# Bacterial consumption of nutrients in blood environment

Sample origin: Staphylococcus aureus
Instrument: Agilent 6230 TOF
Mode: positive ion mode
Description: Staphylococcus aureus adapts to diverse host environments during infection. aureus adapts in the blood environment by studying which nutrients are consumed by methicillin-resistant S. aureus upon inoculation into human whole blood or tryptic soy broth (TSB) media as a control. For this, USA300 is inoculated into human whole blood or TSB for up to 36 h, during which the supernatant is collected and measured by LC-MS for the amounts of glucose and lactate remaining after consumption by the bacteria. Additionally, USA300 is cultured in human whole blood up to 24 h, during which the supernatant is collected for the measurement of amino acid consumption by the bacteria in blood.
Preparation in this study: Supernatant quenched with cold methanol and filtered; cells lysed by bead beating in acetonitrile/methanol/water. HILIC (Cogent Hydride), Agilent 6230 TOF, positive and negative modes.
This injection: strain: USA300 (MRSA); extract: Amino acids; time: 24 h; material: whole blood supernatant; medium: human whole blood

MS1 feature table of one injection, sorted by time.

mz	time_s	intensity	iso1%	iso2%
315.024	1377	8.1e3	-	-
209.184	1377	7.5e3	-	-
250.176	1377	6.6e3	-	-
263.093	1378	1.8e4	-	-
56.976	1378	8.7e3	-	-
224.105	1378	7.9e3	-	-
270.116	1379	1.3e4	-	-
254.120	1379	8.0e3	-	-
219.127	1379	7.7e3	-	-
316.984	1379	7.7e3	-	-
263.183	1379	6.8e3	-	-
276.153	1379	6.8e3	-	-
127.048	1381	2.9e4	-	-
302.972	1381	7.4e3	-	-
321.026	1381	6.9e3	-	-
147.002	1381	6.3e3	-	-
241.100	1382	3.3e4	-	-
322.184	1382	1.7e4	-	-
279.129	1382	1.4e4	-	-
258.169	1382	6.4e3	-	-
113.046	1383	7.8e3	-	-
154.074	1383	6.8e3	-	-
308.149	1383	6.5e3	-	-
104.105	1384	1.3e4	-	-
281.136	1384	1.2e4	-	-
199.087	1384	1.0e4	-	-
305.119	1385	1.3e4	-	-
313.999	1385	9.9e3	-	-
216.086	1385	7.2e3	-	-
328.970	1385	6.4e3	-	-
223.102	1386	2.0e4	-	-
246.066	1386	2.0e4	-	-
278.213	1386	1.7e4	-	-
142.070	1386	1.1e4	-	-
179.543	1386	7.4e3	-	-
150.573	1386	6.5e3	-	-
362.978	1386	6.4e3	-	-
319.139	1388	1.0e4	-	-
325.163	1388	8.7e3	-	-
254.114	1389	8.5e3	-	-
